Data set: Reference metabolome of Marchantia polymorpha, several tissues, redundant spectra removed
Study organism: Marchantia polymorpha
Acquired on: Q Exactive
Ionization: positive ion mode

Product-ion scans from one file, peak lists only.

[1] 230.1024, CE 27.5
#mz,Abund
56.050,126
60.082,144
68.050,159
69.034,208
70.066,356
72.081,171
80.050,142
81.034,446
82.066,118
84.045,992
84.081,526
86.061,397
96.045,130
97.029,220
98.060,599
110.060,224
114.055,151
124.076,169
127.033,348
130.050,288
152.071,115
168.024,178
169.032,237
184.097,230
193.032,117
194.081,289
212.092,461
230.101,999

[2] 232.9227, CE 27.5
#mz,Abund
56.966,75
78.956,437
94.930,999
123.922,44
190.839,42
190.913,266
232.923,152

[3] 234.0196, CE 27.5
#mz,Abund
65.346,83
78.541,71
83.488,79
107.236,74
118.558,71
168.852,92
204.543,89
234.020,999

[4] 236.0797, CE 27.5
#mz,Abund
93.001,62
114.130,45
143.036,70
146.035,73
149.011,999
162.043,176
166.053,75
176.058,160
177.066,127
192.090,93
213.044,60
236.080,848

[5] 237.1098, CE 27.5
#mz,Abund
53.928,55
56.966,136
80.003,50
84.045,56
91.055,61
129.070,69
142.100,56
192.066,121
197.001,72
201.135,58
237.110,999

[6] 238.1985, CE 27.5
#mz,Abund
59.032,76
61.011,75
70.959,156
72.938,78
73.048,121
75.027,88
77.043,120
86.043,185
91.058,209
93.037,68
100.058,349
102.038,139
111.985,190
113.964,66
114.074,551
116.053,224
129.995,69
132.959,148
133.105,124
146.060,60
150.970,170
153.012,214
155.974,418
156.120,399
173.986,208
192.065,87
197.001,999
238.200,150

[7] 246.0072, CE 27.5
#mz,Abund
56.965,999
57.071,236
63.079,184
77.037,229

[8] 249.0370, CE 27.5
#mz,Abund
70.077,555
72.100,577
94.930,848
249.038,999

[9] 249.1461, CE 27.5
#mz,Abund
56.965,52
77.920,39
81.035,46
135.037,51
249.145,999

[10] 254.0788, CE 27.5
#mz,Abund
71.039,276
74.061,330
81.034,387
104.860,395
120.003,306
123.056,999
164.070,724
254.079,563

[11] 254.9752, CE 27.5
#mz,Abund
56.965,171
115.951,162
123.055,999
143.145,147

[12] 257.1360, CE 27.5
#mz,Abund
56.965,51
67.095,23
70.066,47
72.081,37
81.928,27
81.934,30
86.097,77
162.034,42
210.891,29
226.002,32
257.136,999

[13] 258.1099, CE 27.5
#mz,Abund
60.082,99
86.097,217
104.107,999
125.000,198
184.074,77
230.139,33
258.109,139

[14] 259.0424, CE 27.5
#mz,Abund
161.018,53
218.172,57
254.834,55
259.042,999

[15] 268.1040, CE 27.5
#mz,Abund
136.062,999
268.103,40

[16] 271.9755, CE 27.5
#mz,Abund
52.570,47
93.822,45
97.475,58
109.781,44
173.496,54
271.975,999

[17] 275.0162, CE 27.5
#mz,Abund
55.055,404
56.966,549
69.034,734
72.082,511
81.034,836
83.050,716
84.081,574
95.049,493
97.029,999
97.873,460
105.070,490
111.044,902
149.072,680
158.073,546
184.047,468
245.250,425

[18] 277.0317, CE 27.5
#mz,Abund
51.945,603
52.067,671
70.066,873
72.081,999
131.861,783
172.097,743
189.035,774
198.043,994
277.032,985

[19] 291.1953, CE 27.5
#mz,Abund
67.055,126
71.050,86
79.055,64
81.071,124
83.049,96
91.055,67
93.070,163
95.050,122
95.086,124
105.070,83
107.086,141
109.066,68
119.086,206
121.101,98
123.044,175
131.086,129
145.101,106
147.117,159
159.116,73
179.107,139
197.132,90
213.165,102
231.175,197
255.175,98
273.186,144
291.194,999

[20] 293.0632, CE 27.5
#mz,Abund
55.231,111
55.973,135
57.426,118
69.649,144
72.128,120
101.223,151
111.547,150
211.788,160
293.062,999

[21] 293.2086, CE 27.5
#mz,Abund
54.938,27
57.070,33
67.055,32
81.071,45
93.070,35
95.086,35
118.127,30
137.059,64
158.078,34
254.018,38
293.208,999

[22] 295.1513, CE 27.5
#mz,Abund
57.071,162
64.920,70
67.055,117
81.071,88
85.029,110
95.086,103
109.102,91
137.060,139
185.863,84
190.998,85
271.212,90
295.151,999

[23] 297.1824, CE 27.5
#mz,Abund
57.070,24
81.070,28
88.083,25
95.945,24
133.065,58
140.002,48
283.132,27
297.182,999

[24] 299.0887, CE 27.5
#mz,Abund
134.137,47
180.231,41
281.078,61
299.088,999

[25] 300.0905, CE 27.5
#mz,Abund
56.966,999
57.071,436
67.055,487
76.889,505
78.929,462
81.071,842
83.870,512
94.868,582
95.086,686
127.989,594
199.034,566
269.798,571
289.109,682
300.095,972

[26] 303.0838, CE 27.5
#mz,Abund
56.909,286
56.966,423
70.066,454
84.082,520
85.029,398
86.098,490
98.056,289
110.072,965
124.966,350
136.077,395
150.056,647
152.072,363
238.054,311
242.036,307
257.150,341
303.084,999

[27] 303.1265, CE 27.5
#mz,Abund
67.055,330
69.071,393
93.070,381
104.993,999
107.086,889
109.102,514
203.766,312
207.243,358
237.852,332
248.815,367
284.925,361

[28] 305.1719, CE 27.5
#mz,Abund
67.055,32
81.071,32
87.990,34
141.107,42
305.172,999

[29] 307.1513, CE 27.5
#mz,Abund
84.045,82
137.060,50
139.826,48
151.859,41
307.152,999

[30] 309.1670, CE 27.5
#mz,Abund
55.055,105
56.966,92
57.071,152
67.055,211
69.070,222
71.049,83
81.070,303
95.086,113
109.101,96
136.061,112
137.095,98
141.948,99
309.167,999

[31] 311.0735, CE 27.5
#mz,Abund
69.034,24
84.045,35
127.039,35
130.050,26
137.060,48
311.073,999

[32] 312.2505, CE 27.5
#mz,Abund
59.980,29
93.071,33
97.938,35
107.050,56
132.152,37
150.059,33
225.110,39
312.251,999

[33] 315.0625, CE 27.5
#mz,Abund
53.971,803
66.056,785
172.943,931
187.112,976
270.164,877
279.060,918
310.700,999

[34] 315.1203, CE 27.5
#mz,Abund
50.055,40
79.982,50
91.055,77
93.070,64
98.976,68
114.893,55
116.987,79
121.064,87
123.159,58
140.002,63
158.012,58
172.045,52
195.073,51
217.963,60
315.120,999

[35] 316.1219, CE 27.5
#mz,Abund
56.966,388
185.918,84
185.937,65
206.050,82
247.052,137
275.095,152
293.106,288
298.112,85
316.122,999

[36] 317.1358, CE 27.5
#mz,Abund
56.965,40
131.833,34
248.745,37
253.280,41
317.136,999

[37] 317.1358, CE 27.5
#mz,Abund
81.071,69
87.045,57
95.086,60
101.060,31
109.102,70
119.086,45
137.097,61
177.055,95
215.168,39
288.892,43
317.136,999

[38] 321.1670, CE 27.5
#mz,Abund
58.066,21
69.071,19
91.055,58
119.978,17
193.032,19
220.148,18
282.002,20
321.167,999

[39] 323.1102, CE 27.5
#mz,Abund
70.066,63
73.038,24
84.045,36
84.081,46
86.097,42
129.102,29
129.112,26
164.070,26
173.815,25
323.110,999

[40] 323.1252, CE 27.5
#mz,Abund
192.086,471
206.066,475
305.086,999
323.128,537

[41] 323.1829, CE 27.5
#mz,Abund
56.966,116
66.912,41
79.055,56
81.070,51
98.976,66
116.986,101
140.002,68
220.886,58
249.055,60
282.016,63
323.183,999

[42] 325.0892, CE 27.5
#mz,Abund
53.030,27
55.907,23
62.038,30
70.066,47
85.029,51
89.125,32
127.039,35
136.077,34
194.103,69
325.089,999

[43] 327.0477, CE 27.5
#mz,Abund
98.985,999
127.039,47
140.011,129
174.993,89
327.047,58

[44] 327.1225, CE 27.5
#mz,Abund
56.966,396
70.066,32
97.992,43
98.985,999
124.007,37
140.011,67
142.018,188
144.983,35
160.028,171
165.033,168
172.064,81
174.993,103
183.044,259
198.080,57
206.061,69
216.090,400
220.051,38
234.101,93
239.106,430
241.122,92
257.117,177
264.139,54
269.853,35
280.133,117
285.112,148
303.123,173
308.128,488

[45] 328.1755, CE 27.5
#mz,Abund
98.985,999
100.025,34
140.011,102
174.992,69
176.989,53
197.787,38
253.000,42
276.779,47
287.152,39
305.158,270
323.170,99
328.175,959

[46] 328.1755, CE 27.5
#mz,Abund
56.966,59
67.960,47
71.086,47
93.078,54
98.985,999
140.010,92
150.169,58
174.993,96
294.196,72
305.159,125
319.203,57
323.170,95
328.176,538

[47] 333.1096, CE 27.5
#mz,Abund
57.071,544
64.075,573
67.059,647
88.076,999
98.984,954

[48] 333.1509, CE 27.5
#mz,Abund
55.055,88
57.071,95
67.055,232
69.070,134
72.938,125
81.070,258
90.948,92
91.055,161
93.070,180
95.086,226
105.070,162
107.086,152
109.101,114
119.086,115
121.101,223
149.133,124
171.117,87
195.166,80
241.744,99
289.883,112
311.134,97
315.231,111
329.122,94
333.152,999

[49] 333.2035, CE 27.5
#mz,Abund
107.086,410
191.162,471
212.120,449
333.204,999

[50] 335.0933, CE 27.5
#mz,Abund
118.035,80
123.040,34
129.051,122
136.045,78
141.051,69
147.062,62
152.067,109
153.051,48
154.035,48
159.062,81
164.067,64
170.078,53
171.062,35
172.046,75
173.041,79
180.014,36
191.051,53
195.062,156
196.057,311
214.068,47
215.051,999
227.051,392
237.084,52
239.051,37
245.063,111
256.078,106

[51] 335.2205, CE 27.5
#mz,Abund
76.041,264
125.016,388
232.166,436
257.798,358
288.002,402
300.179,382
335.219,999
